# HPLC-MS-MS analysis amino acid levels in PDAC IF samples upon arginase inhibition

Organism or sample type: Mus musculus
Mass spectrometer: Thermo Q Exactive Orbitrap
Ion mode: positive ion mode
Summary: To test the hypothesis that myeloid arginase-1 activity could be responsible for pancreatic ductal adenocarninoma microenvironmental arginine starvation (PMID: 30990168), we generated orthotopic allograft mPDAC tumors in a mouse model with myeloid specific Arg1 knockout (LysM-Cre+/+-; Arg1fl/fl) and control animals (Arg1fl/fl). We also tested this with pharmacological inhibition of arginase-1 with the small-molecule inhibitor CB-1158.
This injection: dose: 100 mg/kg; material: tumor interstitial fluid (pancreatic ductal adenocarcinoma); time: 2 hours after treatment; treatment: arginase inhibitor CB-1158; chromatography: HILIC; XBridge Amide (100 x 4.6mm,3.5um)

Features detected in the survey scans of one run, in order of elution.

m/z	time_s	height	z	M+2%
111.092	269	9.8e4	-	-
203.068	269	9.2e4	-	-
437.235	269	7.9e4	-	-
247.094	269	6.9e4	-	-
363.198	269	4.9e4	-	-
344.227	271	7.3e5	1	-
349.183	271	2.4e5	-	-
191.008	271	1.7e5	-	-
393.209	271	1.4e5	-	-
194.066	278	3.7e4	-	-
177.039	278	3.3e4	-	-
189.080	280	5.8e4	-	-
253.175	280	4.8e4	-	-
180.109	280	3.9e4	-	-
137.071	280	3.7e4	-	-
125.090	280	3.5e4	-	-
192.150	281	3.0e5	-	-
314.217	281	1.5e5	-	-
275.146	281	1.0e5	-	-
192.188	281	6.3e4	-	-
209.138	281	5.7e4	-	-
193.159	281	4.5e4	-	-
83.069	281	3.6e4	-	-
174.149	282	7.5e5	1	-
217.104	282	6.6e5	1	-
233.078	282	6.1e5	1	7
467.180	282	5.7e5	-	-
305.157	282	4.8e5	1	-
362.241	282	2.5e5	1	-
225.029	282	2.2e5	-	-
353.232	282	1.9e5	1	-
484.206	282	1.2e5	-	-
270.191	282	1.1e5	-	-
319.172	282	1.1e5	-	-
186.112	282	8.2e4	-	-
489.162	282	7.5e4	-	-
236.166	282	4.7e4	-	-
350.186	282	4.2e4	-	-
259.213	282	4.2e4	-	-
341.227	282	3.9e4	-	-
